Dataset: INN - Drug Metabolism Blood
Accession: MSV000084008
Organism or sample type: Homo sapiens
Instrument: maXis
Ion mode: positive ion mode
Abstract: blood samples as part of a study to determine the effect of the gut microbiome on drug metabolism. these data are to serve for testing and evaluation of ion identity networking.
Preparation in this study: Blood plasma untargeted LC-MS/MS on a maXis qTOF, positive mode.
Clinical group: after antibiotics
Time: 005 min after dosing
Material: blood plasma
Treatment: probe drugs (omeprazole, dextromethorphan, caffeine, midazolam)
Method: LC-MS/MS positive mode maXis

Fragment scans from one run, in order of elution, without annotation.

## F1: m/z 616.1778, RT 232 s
strong (>30%): 616.178
medium (5-30%): 557.164 498.147 614.181
weak (<5%): 499.152 558.164 555.177 80.947 309.951 512.265

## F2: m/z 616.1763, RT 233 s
strong (>30%): 616.177
medium (5-30%): 557.164 498.150 614.183 558.165
weak (<5%): 499.154 497.142 559.171 555.172 540.006

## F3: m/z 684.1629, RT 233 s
strong (>30%): 656.169 521.145 657.171
medium (5-30%): 638.167 612.177 245.995 594.170 579.135 639.177 522.129

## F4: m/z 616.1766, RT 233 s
strong (>30%): 616.177
medium (5-30%): 557.163 614.180 558.167 498.149
weak (<5%): 499.148 555.162 559.166

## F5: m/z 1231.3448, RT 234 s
strong (>30%): 1231.353 615.170 616.177
medium (5-30%): 1229.392 571.177 1201.529 572.190 1037.553 1160.457 1229.338

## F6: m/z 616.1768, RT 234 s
strong (>30%): 616.177
medium (5-30%): 557.164 614.183
weak (<5%): 558.167 498.149 559.171 499.155 556.168 543.147

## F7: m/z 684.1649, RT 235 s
strong (>30%): 656.168 657.170 521.144
medium (5-30%): 658.177 539.141 629.411 594.158 522.153 326.834 262.767

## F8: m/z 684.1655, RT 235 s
strong (>30%): 656.169 594.170 657.171 521.141
medium (5-30%): 616.176 595.168 654.176 658.161 533.789 593.165

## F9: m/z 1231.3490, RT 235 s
strong (>30%): 1231.348 615.168
medium (5-30%): 616.173 617.171 571.170 1196.646 1211.896 556.143 1181.896 1097.351

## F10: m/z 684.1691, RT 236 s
strong (>30%): 656.171 657.165
medium (5-30%): 521.145 594.170 654.174 616.166 496.175 663.149 406.816 168.087

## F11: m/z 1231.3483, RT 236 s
strong (>30%): 1231.342 615.164
medium (5-30%): 571.178 1229.342 982.324 616.171 1151.876 288.154 788.686 1220.473

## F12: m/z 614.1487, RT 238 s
strong (>30%): 557.161 498.148
medium (5-30%): 558.167 499.155 555.168 559.171 543.147
weak (<5%): 500.148 573.148 483.117

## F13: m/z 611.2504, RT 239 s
strong (>30%): 557.157 498.145
medium (5-30%): 555.161 496.149 572.142 428.981 499.154 547.059 550.497 121.101

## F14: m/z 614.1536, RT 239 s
strong (>30%): 557.162 498.149 558.169
medium (5-30%): 555.158 499.151 496.151 483.132 559.164
weak (<5%): 589.670 173.811

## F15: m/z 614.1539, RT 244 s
strong (>30%): 557.167 614.159 498.146 558.162
medium (5-30%): 572.154 573.152 495.019 527.144 555.147 176.041

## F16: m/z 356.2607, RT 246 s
strong (>30%): 339.237 220.221 135.121 163.144 341.224 117.998 133.985 150.082 269.233 230.157

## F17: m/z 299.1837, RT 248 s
strong (>30%): 299.181
medium (5-30%): 257.191 123.120 269.187 253.173 271.174 196.984 282.260 246.233 277.140

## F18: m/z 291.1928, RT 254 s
strong (>30%): 291.194
medium (5-30%): 97.994 124.019 132.067 244.958 289.128 217.154 262.161 98.985

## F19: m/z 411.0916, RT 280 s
strong (>30%): 411.095
medium (5-30%): 350.902 159.024 209.150 261.221 151.074 403.808 365.326 181.086 316.267

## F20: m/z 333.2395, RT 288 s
strong (>30%): 333.241
medium (5-30%): 240.267 119.086 156.017 262.924 91.040 147.116 250.880 248.991 117.070

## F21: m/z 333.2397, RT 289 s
strong (>30%): 333.239
medium (5-30%): 91.057 240.268 157.135 75.030 316.035 120.955 331.190 211.065 211.156

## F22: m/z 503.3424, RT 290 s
strong (>30%): 503.335
medium (5-30%): 283.189 281.178 256.179 381.294 501.392 145.089 383.229 460.214 248.178

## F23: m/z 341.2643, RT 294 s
strong (>30%): 341.263
medium (5-30%): 250.019 182.188 179.100 300.028 184.886 321.213 105.024 216.926 310.307

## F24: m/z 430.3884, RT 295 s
strong (>30%): 311.294
medium (5-30%): 312.293 428.309 313.305 244.138 305.239 336.192 413.338 82.943 301.218

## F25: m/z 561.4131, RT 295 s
strong (>30%): 561.413
medium (5-30%): 559.399 525.319 282.280 415.459 264.082 263.129 276.815 518.746 310.319

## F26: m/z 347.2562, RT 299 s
strong (>30%): 347.254
medium (5-30%): 125.986 302.008 135.110 277.817 247.169 229.171 311.269 345.252 243.137

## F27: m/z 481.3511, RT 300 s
strong (>30%): 481.347
medium (5-30%): 479.351 339.253 293.241 187.151 260.222 261.235 323.216 263.239 319.221

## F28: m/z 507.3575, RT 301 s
strong (>30%): 339.252 505.372
medium (5-30%): 260.247 473.350 504.368 505.418 302.301 331.232 285.220 337.202

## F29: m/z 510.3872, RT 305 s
strong (>30%): 510.384 493.392 508.368
medium (5-30%): 121.102 227.118 507.337 321.256 242.116 82.943 235.168

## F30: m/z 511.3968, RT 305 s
strong (>30%): 509.382
medium (5-30%): 493.395 251.201 333.242 363.293 477.405 163.147 193.125 123.119 489.276

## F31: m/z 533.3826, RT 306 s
strong (>30%): 533.381 531.364
medium (5-30%): 263.197 279.225 339.238 499.369 251.201 296.167 496.336 353.255

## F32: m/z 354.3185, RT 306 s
strong (>30%): 354.317 331.300 332.302 77.006 147.084 313.285
medium (5-30%): 131.091 113.079 251.269 100.065

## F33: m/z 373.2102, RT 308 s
strong (>30%): 373.213
medium (5-30%): 371.360 368.283 137.120 271.017 371.239 283.256 331.306 354.316
weak (<5%): 193.086

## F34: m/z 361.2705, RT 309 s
strong (>30%): 361.272
medium (5-30%): 160.834 91.058 177.161
weak (<5%): 134.956 230.138

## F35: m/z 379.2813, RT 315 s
strong (>30%): 379.282 377.323
medium (5-30%): 376.331 377.267 337.164
weak (<5%): 201.046 174.986 166.978 315.763 340.153

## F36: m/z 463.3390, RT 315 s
strong (>30%): 463.342 183.103
medium (5-30%): 247.168 461.359 239.159 461.326 403.357 289.218 209.124 141.123

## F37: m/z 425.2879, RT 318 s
strong (>30%): 425.288
medium (5-30%): 391.359 183.119 387.323 377.348 307.277 338.181 388.332 384.344 409.325

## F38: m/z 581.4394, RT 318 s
strong (>30%): 581.435 579.368 579.419
medium (5-30%): 561.457 251.132 361.226 565.381 174.079 360.272 443.385

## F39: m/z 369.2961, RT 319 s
strong (>30%): 369.299
medium (5-30%): 293.143 309.020 282.987 183.157 193.180 259.100 161.132 351.327
weak (<5%): 81.071

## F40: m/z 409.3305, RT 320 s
strong (>30%): 409.330
medium (5-30%): 111.121 303.237 391.312 80.947 407.353 133.090 333.130 184.069 264.267

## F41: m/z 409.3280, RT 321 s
strong (>30%): 409.327
medium (5-30%): 353.289 391.366 161.097 407.297 161.135 255.213 297.251 337.198 184.074

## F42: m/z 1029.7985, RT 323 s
strong (>30%): 561.411 562.414
medium (5-30%): 491.370 492.371 563.432 583.393
weak (<5%): 559.389 584.394 564.426 560.400

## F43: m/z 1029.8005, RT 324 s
strong (>30%): 561.412
medium (5-30%): 562.418 491.372 563.430 559.394 492.373 489.355
weak (<5%): 588.554 583.398 564.426

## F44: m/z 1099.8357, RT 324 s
strong (>30%): 561.417 562.417
medium (5-30%): 563.429 633.474 559.401 631.436
weak (<5%): 560.397 283.184 629.378 449.350

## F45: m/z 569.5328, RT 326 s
strong (>30%): 569.533
medium (5-30%): 551.529 567.393 311.308 549.455 566.566 535.334 175.095 566.442
weak (<5%): 157.089

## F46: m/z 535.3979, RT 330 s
strong (>30%): 535.401 255.158
medium (5-30%): 501.357 533.384 303.230 515.378 256.161 371.322 533.480 78.059

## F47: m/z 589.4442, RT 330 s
strong (>30%): 589.443 587.546 339.250 587.431
medium (5-30%): 575.472 337.234 586.401 277.217 362.236 361.234

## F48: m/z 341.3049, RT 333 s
strong (>30%): 341.310
medium (5-30%): 97.101 323.315 109.100 95.014 123.039 325.298 220.008

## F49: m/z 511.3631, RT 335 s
strong (>30%): 511.363
medium (5-30%): 509.389 471.343 153.163 279.236 459.430 153.130 263.228 179.188 415.242

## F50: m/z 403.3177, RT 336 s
strong (>30%): 403.320
weak (<5%): 386.341 111.081 401.219 81.069 303.259 378.280 401.312 113.061 137.132

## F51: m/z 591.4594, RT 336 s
strong (>30%): 591.459 589.444 575.471 588.556 339.250 279.233
medium (5-30%): 577.477 307.262 557.449 340.259

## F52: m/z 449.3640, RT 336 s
strong (>30%): 449.361
medium (5-30%): 405.380 434.373 447.375 133.100 431.366 382.308 447.345 95.083 415.355

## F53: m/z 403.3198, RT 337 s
strong (>30%): 403.318
weak (<5%): 123.042 379.017 254.107 324.971 123.120 253.104 302.197 401.342 97.103

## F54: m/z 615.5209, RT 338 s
strong (>30%): 299.257 337.233 281.247 263.241 613.444 335.219 339.252 338.239 295.232 296.228

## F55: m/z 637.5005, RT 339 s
strong (>30%): 637.505
medium (5-30%): 635.481 634.477
weak (<5%): 635.393 359.217 354.239 633.462 313.287 619.187 465.093

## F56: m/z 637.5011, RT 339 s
strong (>30%): 637.502 635.492
medium (5-30%): 634.479
weak (<5%): 359.248 339.247 319.223 560.283 607.577 121.028 212.100

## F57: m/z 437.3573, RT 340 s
strong (>30%): 437.355
medium (5-30%): 435.370 435.397 417.373 141.127 292.308 417.341 167.143 421.371 381.345

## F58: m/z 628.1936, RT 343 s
strong (>30%): 355.070 371.099 372.107 391.197 356.067
medium (5-30%): 341.016 223.067 429.093 626.401 359.027

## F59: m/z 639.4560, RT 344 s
strong (>30%): 639.459
medium (5-30%): 637.438 637.500 621.452 636.155 636.484 637.358 361.234 637.144 362.229

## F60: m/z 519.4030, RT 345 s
strong (>30%): 239.161 519.402 517.382
medium (5-30%): 303.229 240.162 517.429 293.209 247.166 321.239 265.180

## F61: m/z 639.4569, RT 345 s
strong (>30%): 639.458
medium (5-30%): 359.218 361.235 637.444
weak (<5%): 636.487 362.238 621.455 637.399 343.228 323.095

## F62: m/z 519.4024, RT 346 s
strong (>30%): 239.162 519.403
medium (5-30%): 517.385 303.227 240.167 377.266 237.151 321.233 293.206 247.164

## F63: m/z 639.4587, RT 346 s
strong (>30%): 639.459
medium (5-30%): 359.215 637.441 636.488 637.485 361.226 636.417
weak (<5%): 360.227 621.444 325.212

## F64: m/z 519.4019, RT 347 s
strong (>30%): 239.161 519.404
medium (5-30%): 303.229 240.169 517.383
weak (<5%): 237.144 304.228 505.418 111.122 249.178

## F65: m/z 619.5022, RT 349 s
strong (>30%): 617.475
medium (5-30%): 339.249 337.234
weak (<5%): 340.254 540.003 338.236

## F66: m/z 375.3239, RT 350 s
strong (>30%): 375.324
medium (5-30%): 373.232 365.286 156.137 164.118 175.079 186.989 240.901 332.995 113.079

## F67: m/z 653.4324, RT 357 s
strong (>30%): 391.198 393.194
medium (5-30%): 373.190 392.204 653.428 281.248 394.199 375.184 371.175 389.180

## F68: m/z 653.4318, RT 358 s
strong (>30%): 391.201 653.427 393.196 373.190 392.204
medium (5-30%): 389.184 375.181 371.168 299.254 281.248

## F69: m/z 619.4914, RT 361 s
strong (>30%): 619.492
medium (5-30%): 617.476 339.250
weak (<5%): 340.253 540.007 337.236

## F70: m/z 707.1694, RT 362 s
strong (>30%): 707.171
medium (5-30%): 371.102
weak (<5%): 356.071 223.064 373.098 447.114 431.083 641.471 372.105 224.066

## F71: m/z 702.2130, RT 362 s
strong (>30%): 355.069 371.099 663.453 664.464 429.091 372.102 223.063
medium (5-30%): 297.086 299.060 356.070

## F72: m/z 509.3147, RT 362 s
strong (>30%): 509.315
medium (5-30%): 507.222 507.480 80.953 250.141 351.177 387.340 283.228 156.966 493.428

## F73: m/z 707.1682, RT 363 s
strong (>30%): 707.169
medium (5-30%): 355.067 357.069
weak (<5%): 356.065 373.101 372.096 447.119 431.085 371.097 300.076

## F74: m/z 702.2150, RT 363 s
strong (>30%): 663.458 371.103 355.070 223.061 664.457 445.124 429.089 372.103 446.111 359.035

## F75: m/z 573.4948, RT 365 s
strong (>30%): 573.499 559.468
medium (5-30%): 541.467 513.460 375.326 279.225 449.366 123.042 571.284 181.123

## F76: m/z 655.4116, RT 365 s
strong (>30%): 391.196 393.194 653.424 621.449
medium (5-30%): 373.183 623.464 375.185 617.412 299.255 281.249

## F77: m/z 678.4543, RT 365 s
strong (>30%): 641.474 361.229 642.472
medium (5-30%): 362.238 360.206 635.414
weak (<5%): 222.149 643.479 643.414 675.408

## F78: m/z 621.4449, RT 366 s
strong (>30%): 619.491 339.251
medium (5-30%): 340.252 540.010 621.451
weak (<5%): 477.992 618.478 337.230 393.969

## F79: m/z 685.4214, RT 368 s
strong (>30%): 645.440 299.259 646.427 90.057 281.249 350.269 341.125 683.539 242.130 429.080

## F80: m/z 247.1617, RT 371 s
strong (>30%): 124.088
medium (5-30%): 125.091 206.139 247.164 189.113 198.035 148.086
weak (<5%): 165.067 203.899 217.883

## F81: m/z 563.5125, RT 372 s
strong (>30%): 560.518
medium (5-30%): 561.491 561.525 561.415 282.282 546.498 309.326 97.103 529.474 545.493

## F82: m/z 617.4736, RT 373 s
strong (>30%): 617.473 339.251
medium (5-30%): 615.580 540.006 477.985 340.256 337.236 415.973 321.236 263.233

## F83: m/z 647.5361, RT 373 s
strong (>30%): 610.495 420.025 367.295 447.729 444.280 121.104 232.086 187.114 344.859 166.100

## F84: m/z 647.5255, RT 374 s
strong (>30%): 647.533 591.408 367.281
medium (5-30%): 644.470 617.437 282.279 216.929 645.447 106.969 592.512

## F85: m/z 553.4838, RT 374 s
strong (>30%): 550.625 551.631
medium (5-30%): 489.468 517.452 534.488 535.482 518.465 490.481 80.950 384.932

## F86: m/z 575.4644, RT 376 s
strong (>30%): 575.467 543.473 573.498 561.488
medium (5-30%): 515.489 559.490 525.474 573.452 403.364 573.356

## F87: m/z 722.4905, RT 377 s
strong (>30%): 685.435 686.438 663.452
medium (5-30%): 664.460 551.324 686.360 143.111 496.271 607.390 719.558

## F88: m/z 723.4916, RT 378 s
strong (>30%): 685.438 686.441
medium (5-30%): 663.455 607.391 664.448 551.335
weak (<5%): 608.386 687.443 439.201 552.326

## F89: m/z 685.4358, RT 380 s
strong (>30%): 685.436
weak (<5%): 685.279

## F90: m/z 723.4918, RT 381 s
strong (>30%): 685.439 686.438
medium (5-30%): 663.456 607.386 551.319 687.437
weak (<5%): 664.454 495.266 439.206

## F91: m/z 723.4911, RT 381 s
strong (>30%): 685.436 686.438
medium (5-30%): 663.459 664.460
weak (<5%): 607.386 495.269 551.330 687.454

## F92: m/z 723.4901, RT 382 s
strong (>30%): 685.436 686.438
medium (5-30%): 663.454 664.462 607.387 495.266
weak (<5%): 551.322 687.448

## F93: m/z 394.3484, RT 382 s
strong (>30%): 394.345
medium (5-30%): 257.002 229.160 182.200 227.871 114.086 392.392 281.136 184.991 346.192

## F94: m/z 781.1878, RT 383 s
strong (>30%): 781.187
medium (5-30%): 355.072 371.103 373.100 374.108 359.026
weak (<5%): 372.106 356.071 267.001 446.118

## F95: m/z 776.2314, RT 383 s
strong (>30%): 355.072 371.100 357.068 372.104 299.062
medium (5-30%): 429.083 356.072 281.049 445.122 341.023

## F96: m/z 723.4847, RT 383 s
strong (>30%): 685.435 686.441
medium (5-30%): 663.452 607.389 664.457 551.327 495.264
weak (<5%): 687.436 552.338 665.478

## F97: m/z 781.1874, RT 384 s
strong (>30%): 781.190
medium (5-30%): 371.102 372.101 373.097 356.068 357.067 355.069 446.117 445.125 281.048

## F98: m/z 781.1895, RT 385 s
strong (>30%): 781.187
medium (5-30%): 371.104 356.068 372.102 357.067 373.101 446.121 355.068 447.118 431.077

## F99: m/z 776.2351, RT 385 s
strong (>30%): 371.103 445.116 356.071 355.067 299.061 223.067 372.108 429.084 503.107 373.100

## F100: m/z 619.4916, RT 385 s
strong (>30%): 619.490
medium (5-30%): 339.252 540.005 343.220 616.584
weak (<5%): 617.475 602.018 321.239 475.996 340.252

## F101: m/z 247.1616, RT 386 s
strong (>30%): 124.088
medium (5-30%): 107.967 142.993 125.090 206.141 124.060 231.150
weak (<5%): 177.857 207.136 126.002

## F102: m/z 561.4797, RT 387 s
strong (>30%): 559.522 561.487
medium (5-30%): 449.363 310.319 558.481 235.244 341.755 525.544 275.275 143.104

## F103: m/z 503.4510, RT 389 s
strong (>30%): 503.457
medium (5-30%): 80.948 363.003 149.968 501.373 90.978 126.025 97.103 471.464 501.478

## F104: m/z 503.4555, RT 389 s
strong (>30%): 503.454
medium (5-30%): 501.373 204.110 485.347 500.449 459.261 360.220 246.188 327.124 500.330

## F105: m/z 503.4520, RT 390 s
strong (>30%): 503.453
medium (5-30%): 80.949 501.343 129.990 290.963 330.981 371.794 438.805 501.254 283.255

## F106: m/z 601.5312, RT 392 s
strong (>30%): 601.522
medium (5-30%): 459.337 80.953 311.008 178.088 270.091 599.460 477.433 485.388 194.996

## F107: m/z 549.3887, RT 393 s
strong (>30%): 549.386 547.439 397.102 508.981 331.061 207.194 231.099 251.188 484.368 90.976

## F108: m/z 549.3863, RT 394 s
strong (>30%): 549.392 154.059 514.461 79.056 195.114 310.165 547.419 309.338 512.778 336.250

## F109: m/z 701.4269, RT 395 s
strong (>30%): 701.431
medium (5-30%): 663.455 542.685 582.245 509.415 450.795 351.770 446.103 329.235 634.728

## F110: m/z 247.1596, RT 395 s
strong (>30%): 124.087
medium (5-30%): 80.949
weak (<5%): 148.087 90.980 206.144 183.981 129.987

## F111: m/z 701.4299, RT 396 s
strong (>30%): 701.421
medium (5-30%): 669.969 468.305 554.488 664.459 89.972 572.872 646.458 663.445 687.622

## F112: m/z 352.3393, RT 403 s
strong (>30%): 329.325 330.325 352.336
medium (5-30%): 87.064 311.310 85.046 203.188 142.173 133.102 139.144

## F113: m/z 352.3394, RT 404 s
strong (>30%): 329.324 352.341 330.326
medium (5-30%): 127.094 75.028 331.329 119.089 311.317 347.337 97.102

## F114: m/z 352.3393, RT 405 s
strong (>30%): 329.322 352.337
medium (5-30%): 330.323 75.026 133.104 216.918 331.322 350.183 332.345 111.118

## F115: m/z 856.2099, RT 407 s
strong (>30%): 856.207
medium (5-30%): 357.068 356.070 355.062 447.117 371.098 262.176 373.109 429.090 281.049

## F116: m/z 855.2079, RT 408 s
strong (>30%): 855.205
medium (5-30%): 356.068 371.106 372.103 357.069 355.072 282.053 447.125 429.095 301.056

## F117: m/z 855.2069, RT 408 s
strong (>30%): 855.213
medium (5-30%): 372.103 373.100 374.094 355.068 300.064 356.066 371.109 357.070 447.115

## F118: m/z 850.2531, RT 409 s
strong (>30%): 355.068 371.101 356.068 299.067 429.090 281.049
medium (5-30%): 372.103 223.066 341.018 298.082
